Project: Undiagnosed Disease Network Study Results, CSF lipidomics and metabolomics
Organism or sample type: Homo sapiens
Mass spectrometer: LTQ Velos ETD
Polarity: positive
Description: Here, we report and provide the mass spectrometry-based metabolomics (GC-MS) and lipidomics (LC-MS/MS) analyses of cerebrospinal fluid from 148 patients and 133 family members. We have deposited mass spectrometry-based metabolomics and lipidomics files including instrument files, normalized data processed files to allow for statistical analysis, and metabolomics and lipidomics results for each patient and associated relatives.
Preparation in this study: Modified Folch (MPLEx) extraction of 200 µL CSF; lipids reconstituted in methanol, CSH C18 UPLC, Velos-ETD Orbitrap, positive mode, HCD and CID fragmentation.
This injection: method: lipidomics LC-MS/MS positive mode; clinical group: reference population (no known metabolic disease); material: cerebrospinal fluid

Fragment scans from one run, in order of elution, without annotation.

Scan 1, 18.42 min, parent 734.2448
ProductMz: 184.074,185.078,237.081,238.081,239.077,240.078
Relative: 100,15,23,12,19,4

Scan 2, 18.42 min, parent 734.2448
ProductMz: 184.070,185.070,237.084,239.086,684.448,685.247
Relative: 22,3,4,5,15,100

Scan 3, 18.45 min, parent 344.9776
ProductMz: 104.883,128.919,132.983,151.179,174.073,197.159,200.029,204.118,210.851,212.961,219.211,247.114,263.067,285.101,317.133,327.064,328.295
Relative: 32,11,21,12,60,36,18,17,34,61,20,10,42,55,18,72,100

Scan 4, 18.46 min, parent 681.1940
ProductMz: 149.046,163.061,181.072,221.085,225.044,237.080,281.052,299.063,311.099,355.072
Relative: 11,27,5,9,5,100,11,7,5,5

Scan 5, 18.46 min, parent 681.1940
ProductMz: 163.023,207.051,223.048,237.066,311.086,385.088,459.121
Relative: 11,5,3,100,11,11,10

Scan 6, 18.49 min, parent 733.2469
ProductMz: 184.084,237.090,238.090,683.191,684.273
Relative: 42,5,3,15,100

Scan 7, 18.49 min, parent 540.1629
ProductMz: 147.066,149.046,150.044,151.042,223.080,281.052,282.053,283.050,284.050,285.047,299.063,300.063,301.060,302.061,303.057,328.965,345.015,346.975,348.974,417.036,418.036,419.035
Relative: 14,57,12,43,14,24,27,100,31,38,17,21,74,30,32,12,12,16,17,22,18,64

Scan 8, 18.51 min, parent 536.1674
ProductMz: 147.066,149.046,167.056,221.085,223.065,225.044,239.096,281.052,299.063,326.967,341.019,344.978,359.030,415.039,503.110
Relative: 13,51,7,14,10,3,5,100,77,11,16,18,12,54,3

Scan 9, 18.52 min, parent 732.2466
ProductMz: 184.074,237.080,238.081,239.077
Relative: 100,59,17,19

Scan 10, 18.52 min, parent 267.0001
ProductMz: 93.906,123.080,224.980
Relative: 76,100,83

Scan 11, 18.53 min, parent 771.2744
ProductMz: 587.638,647.581,711.526,712.535
Relative: 3,22,100,53

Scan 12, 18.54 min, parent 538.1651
ProductMz: 147.066,149.045,150.044,151.042,167.056,221.085,223.066,281.052,282.052,283.050,299.063,300.064,301.060,328.964,343.017,344.978,345.975,346.975,361.027,415.037,416.039,417.036
Relative: 19,78,8,23,10,16,13,84,36,100,68,30,83,14,22,10,8,22,16,13,14,90

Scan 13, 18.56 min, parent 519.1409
ProductMz: 139.845,147.067,149.045,158.872,167.055,174.064,221.086,223.066,225.041,228.247,281.052,299.063,326.967,341.019,344.978,359.030,415.039,421.744,506.290
Relative: 4,21,70,4,10,4,10,7,6,4,100,77,19,14,29,11,14,5,4

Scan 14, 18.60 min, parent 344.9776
ProductMz: 111.140,125.056,149.099,152.072,181.166,200.903,211.909,229.230,241.131,246.974,248.254,262.726,269.201,271.160,285.100,300.152,303.188,303.987,309.147,327.256,328.335,331.148
Relative: 24,15,21,17,34,16,18,16,16,16,16,16,18,88,34,17,23,25,13,87,100,11

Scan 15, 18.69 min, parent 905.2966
ProductMz: 754.539,755.703,780.709,781.801,796.654,804.688,820.633,827.699,830.728,831.687,842.976,844.498,845.487,846.692,847.585,849.644,854.503,868.653,877.341,886.664,887.753,888.768
Relative: 72,52,48,12,10,19,30,10,20,21,11,29,15,39,10,11,12,16,12,11,100,33

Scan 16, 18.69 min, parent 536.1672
ProductMz: 147.066,149.046,167.056,221.085,223.065,225.044,239.096,281.053,299.063,326.967,341.020,344.978,355.071,359.031,415.039
Relative: 13,54,7,12,11,5,4,100,73,14,14,20,3,12,40

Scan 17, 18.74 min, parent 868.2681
ProductMz: 355.100,356.139,357.051,358.079,359.122,373.095,431.100,433.092,445.175,447.244,505.107,506.076,507.163,579.179,580.080,581.126,780.687,782.586,783.677,818.566,819.230,833.296
Relative: 14,10,20,10,6,4,5,4,4,7,9,6,5,7,5,10,5,33,9,32,100,18

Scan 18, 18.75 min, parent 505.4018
ProductMz: 223.156,225.079,281.076,282.256,283.143,299.151,301.141,343.095,361.247,375.140,415.069,417.087,429.409,443.237,445.390,447.291,459.242,461.389,470.277,487.328,488.291,497.141
Relative: 20,11,61,27,85,16,11,13,13,20,12,43,11,17,25,34,14,19,20,90,42,100

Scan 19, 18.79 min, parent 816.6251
ProductMz: 184.159,478.474,502.414,504.331,631.691,674.990,675.762,734.339,756.629,757.505,758.617,759.320,772.360,774.886,780.667,781.840,785.335,796.755,797.896,798.797,799.730,807.584
Relative: 5,18,39,4,27,6,14,4,18,15,100,12,6,5,19,10,4,6,10,17,47,5

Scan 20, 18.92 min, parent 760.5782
ProductMz: 184.050,185.004,700.498,701.497
Relative: 100,20,3,3

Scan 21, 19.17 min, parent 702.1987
ProductMz: 207.101,223.049,237.115,238.065,239.089,311.137,312.095,313.113,355.172,357.131,385.153,387.153,431.198,684.688,685.455
Relative: 5,3,100,35,43,13,6,11,4,5,4,6,4,5,6

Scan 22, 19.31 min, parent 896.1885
ProductMz: 773.094,788.456,789.176,847.272,860.560,861.380,863.228,877.756,879.088,879.755
Relative: 5,4,21,11,3,9,4,5,100,8

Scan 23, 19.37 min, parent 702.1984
ProductMz: 207.045,209.084,222.955,237.086,238.062,239.042,311.175,312.172,313.149,357.141,429.076,430.044,431.081,652.939,669.163,684.965
Relative: 6,3,4,100,33,37,9,4,6,4,10,9,24,16,10,15

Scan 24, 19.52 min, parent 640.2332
ProductMz: 237.028,311.088,355.056,371.050,385.079,459.096,519.177
Relative: 100,15,3,17,7,5,3

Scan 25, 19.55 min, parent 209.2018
ProductMz: 109.125,113.132,139.129,149.047,151.101,152.150,163.183,166.162,167.044,181.106,182.225,191.084,192.217
Relative: 7,7,43,62,10,60,8,14,50,7,100,98,36

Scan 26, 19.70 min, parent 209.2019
ProductMz: 113.045,121.141,124.156,125.032,135.157,139.182,149.038,151.177,152.158,153.143,163.171,167.132,168.079,177.179,180.959,182.189,191.064
Relative: 4,5,23,3,7,30,37,10,52,15,8,42,4,6,7,68,100

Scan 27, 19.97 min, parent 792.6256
ProductMz: 104.107,124.999,184.074,237.081,262.253,478.332,651.542,774.580
Relative: 33,3,100,4,12,18,4,7

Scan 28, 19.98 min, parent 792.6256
ProductMz: 184.040,478.403,479.382,612.762,626.221,630.725,651.625,664.118,733.699,734.694,743.390,756.651,762.629,772.801,774.696,775.646,792.625
Relative: 16,30,4,13,4,4,72,27,14,38,7,4,3,6,100,5,24

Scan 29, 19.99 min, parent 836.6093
ProductMz: 184.048,185.066,186.058,478.374,479.450,579.299,580.379
Relative: 100,18,5,7,5,6,6

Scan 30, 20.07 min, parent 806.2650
ProductMz: 223.064,237.080,238.081,239.077,311.099
Relative: 3,100,26,28,5

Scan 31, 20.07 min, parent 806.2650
ProductMz: 237.112,238.084,239.062,756.357,757.298
Relative: 11,3,4,12,100

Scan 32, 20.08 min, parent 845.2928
ProductMz: 478.356,479.274,480.237,504.505,505.372,561.986,588.217,635.758,675.423,703.836,756.783,760.682,774.724,784.681,785.637,786.476,788.608,798.440,814.951,815.933,830.650,832.557
Relative: 85,14,11,86,30,20,17,13,10,11,14,14,49,100,83,23,15,14,25,13,13,20

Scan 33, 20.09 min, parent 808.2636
ProductMz: 163.060,223.064,237.080,238.081,239.077,240.077,241.073,311.098,313.097
Relative: 3,3,100,49,69,11,6,4,5

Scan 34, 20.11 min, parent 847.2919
ProductMz: 333.271,337.844,465.517,478.543,504.568,506.382,507.512,549.397,704.154,753.727,754.726,760.781,762.234,776.825,787.663,790.130,800.721,811.385,828.864,829.835
Relative: 6,3,13,7,12,10,13,17,4,26,9,15,5,7,100,4,7,6,13,21

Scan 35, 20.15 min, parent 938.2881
ProductMz: 147.066,149.045,207.035,221.086,223.065,225.044,237.080,239.098,267.000,281.052,285.011,299.063,341.019,355.071,359.031,415.036,429.091
Relative: 3,18,4,9,11,13,69,3,17,31,40,26,51,100,39,5,15

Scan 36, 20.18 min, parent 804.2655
ProductMz: 237.107,754.420,755.315
Relative: 16,11,100

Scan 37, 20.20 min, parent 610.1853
ProductMz: 147.066,149.046,221.085,239.096,267.000,281.052,285.011,299.063,344.978,355.071,400.986,415.038,418.997
Relative: 3,14,29,10,10,19,21,15,3,100,15,10,4

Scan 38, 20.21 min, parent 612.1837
ProductMz: 149.045,221.085,222.086,223.081,239.096,267.000,268.997,281.052,282.052,283.050,285.011,286.011,287.008,299.063,301.060,355.071,356.072,357.069,400.986,402.983,417.036,420.996
Relative: 19,32,10,14,11,8,5,16,7,12,20,8,16,12,10,62,40,100,6,19,14,7

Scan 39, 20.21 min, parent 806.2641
ProductMz: 223.064,237.080,238.081,239.077,311.100
Relative: 3,100,25,26,4

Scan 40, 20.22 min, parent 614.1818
ProductMz: 149.046,151.042,221.085,222.086,223.082,241.092,268.997,281.052,283.050,285.011,286.011,287.008,288.008,301.060,355.071,356.072,357.069,358.070,359.067,402.984,404.982,419.035
Relative: 23,15,23,13,29,10,14,10,21,12,11,29,10,17,21,24,100,44,58,12,18,10

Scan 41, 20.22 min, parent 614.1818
ProductMz: 223.203,283.060,355.134,356.097,357.099,358.112,359.093,373.139,375.102,581.137,597.160
Relative: 3,6,18,25,100,43,68,6,5,12,10

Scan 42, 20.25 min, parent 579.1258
ProductMz: 221.057,221.972,223.093,241.188,265.311,269.045,281.263,282.018,283.095,301.136,355.200,356.037,357.181,415.156,416.165,417.144,446.653,491.053,504.506,561.621,571.032,574.283
Relative: 92,10,40,14,12,13,22,17,58,17,100,53,87,64,14,54,10,50,13,26,35,13

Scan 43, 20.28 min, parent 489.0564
ProductMz: 146.016,149.045,173.882,203.021,289.991,400.986,418.997
Relative: 4,19,5,5,5,100,30

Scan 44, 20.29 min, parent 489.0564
ProductMz: 401.004,402.080,418.921,433.438,471.331
Relative: 100,18,9,3,5

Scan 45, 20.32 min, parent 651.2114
ProductMz: 145.101,155.194,157.046,159.142,169.173,197.052,209.252,211.155,223.195,249.246,267.305,289.191,307.351,311.208,341.302,367.317,504.553,523.475,593.414,632.689,633.533,634.526
Relative: 9,15,9,13,7,13,11,13,7,9,14,8,10,7,100,14,7,8,15,14,8,9

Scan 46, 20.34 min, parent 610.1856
ProductMz: 147.066,149.046,221.085,239.096,267.000,281.053,285.011,299.063,344.978,355.071,400.986,415.039,418.997
Relative: 4,14,31,10,10,19,22,14,3,100,14,10,5

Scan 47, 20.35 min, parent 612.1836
ProductMz: 149.045,221.085,222.086,223.082,239.096,267.000,268.996,281.053,282.053,283.050,285.011,286.011,287.008,299.063,300.063,301.060,355.071,356.072,357.069,402.984,417.037,420.996
Relative: 25,32,9,13,10,10,7,14,6,12,20,9,15,11,5,9,60,38,100,19,12,6

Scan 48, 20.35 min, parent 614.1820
ProductMz: 149.045,151.042,221.085,222.086,223.082,241.093,268.998,281.052,282.051,283.049,285.011,287.008,299.061,301.061,355.071,356.072,357.069,358.069,359.067,402.983,404.980,419.035
Relative: 20,11,22,11,23,9,8,9,6,15,9,24,6,12,17,29,100,46,64,12,12,9

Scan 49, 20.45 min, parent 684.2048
ProductMz: 147.066,149.045,167.056,207.033,221.085,225.043,239.096,267.000,281.053,285.011,299.062,341.019,355.071,359.030,400.986,413.727,418.997,475.005,485.866,557.007,569.396,664.558
Relative: 17,91,13,13,100,33,35,9,14,23,14,41,30,22,63,4,20,43,3,4,4,4

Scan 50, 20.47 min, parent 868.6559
ProductMz: 104.108,141.821,146.983,230.042,234.226,404.195,495.105,504.343,506.366,526.331,539.849,600.506,603.538,614.820,617.436,625.521,675.855,701.539,724.493,749.515,775.965,853.764
Relative: 19,13,100,13,15,13,13,61,35,45,13,41,31,20,13,31,15,14,26,22,15,14

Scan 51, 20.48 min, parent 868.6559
ProductMz: 464.500,478.426,504.333,506.405,526.338,528.157,530.438,586.447,612.310,683.704,685.567,783.690,808.675,809.621,810.661,818.634,819.282,820.072,832.648,833.679,850.644,851.715
Relative: 3,3,14,3,17,3,4,4,4,3,5,79,63,33,100,6,26,4,6,6,7,6

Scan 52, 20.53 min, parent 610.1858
ProductMz: 147.066,149.045,221.085,239.096,267.000,281.052,285.011,299.063,344.978,355.071,400.986,415.038,418.997
Relative: 3,15,30,10,9,19,21,14,4,100,15,11,4

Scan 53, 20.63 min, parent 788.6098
ProductMz: 184.033,185.043,186.006,729.534
Relative: 100,24,8,4

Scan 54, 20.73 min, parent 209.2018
ProductMz: 112.959,124.149,125.119,135.097,138.155,139.105,149.134,151.197,152.154,153.135,163.191,166.098,167.068,168.113,181.209,182.200,191.100,192.181,206.242,209.205
Relative: 2,5,1,2,2,12,12,3,15,4,3,4,11,1,1,23,26,8,1,100

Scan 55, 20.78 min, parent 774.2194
ProductMz: 184.070,207.023,223.062,237.080,311.091,355.053,371.110,385.111,429.115,459.126,503.156
Relative: 29,7,4,100,17,19,28,6,9,7,6

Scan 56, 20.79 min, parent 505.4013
ProductMz: 265.324,281.108,283.104,323.225,345.160,387.088,403.377,407.461,417.381,431.246,441.291,445.223,446.263,447.413,449.403,461.555,469.320,471.350,487.407,488.367,497.104,505.400
Relative: 2,5,2,2,2,2,2,2,2,2,2,8,4,14,3,4,3,2,24,14,22,100

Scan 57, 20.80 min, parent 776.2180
ProductMz: 184.074,185.078,237.080,238.081,239.077,311.099
Relative: 44,5,100,26,27,5

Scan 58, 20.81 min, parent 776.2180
ProductMz: 184.077,185.034,206.982,223.163,237.079,238.085,239.065,311.078,312.138,313.115,355.075,356.114,357.075,371.208,372.112,373.124,385.165,387.129,430.122,431.078,461.231,505.261
Relative: 21,3,7,4,100,36,38,11,4,8,14,6,12,16,11,16,4,6,4,7,7,4

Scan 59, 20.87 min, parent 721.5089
ProductMz: 184.026,185.030,198.255,307.072,327.210,345.095,387.246,403.396,473.281,475.284,589.483,597.719,601.456,607.141,625.085,661.796,663.631,685.781,691.486,699.443,703.417,704.822
Relative: 71,30,51,27,28,26,31,27,46,54,41,42,29,26,27,41,40,34,32,59,100,56

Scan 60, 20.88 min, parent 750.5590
ProductMz: 184.074,185.078,186.078
Relative: 100,27,12

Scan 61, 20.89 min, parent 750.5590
ProductMz: 184.015,185.044,625.534,626.522,663.530
Relative: 100,22,14,14,14

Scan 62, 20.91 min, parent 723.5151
ProductMz: 349.092,403.093,423.141,447.487,577.464,593.386,597.207,598.652,599.490,607.321,608.467,625.589,637.954,649.482,660.442,663.420,664.485,665.417,695.307,704.794,705.487,706.556
Relative: 4,4,4,4,6,4,4,6,78,9,8,5,4,4,3,100,85,8,3,6,73,44

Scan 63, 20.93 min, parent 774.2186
ProductMz: 184.050,207.038,223.080,237.072,311.108,355.062,371.126,385.149,429.087,503.156
Relative: 15,7,4,100,19,5,7,9,10,8
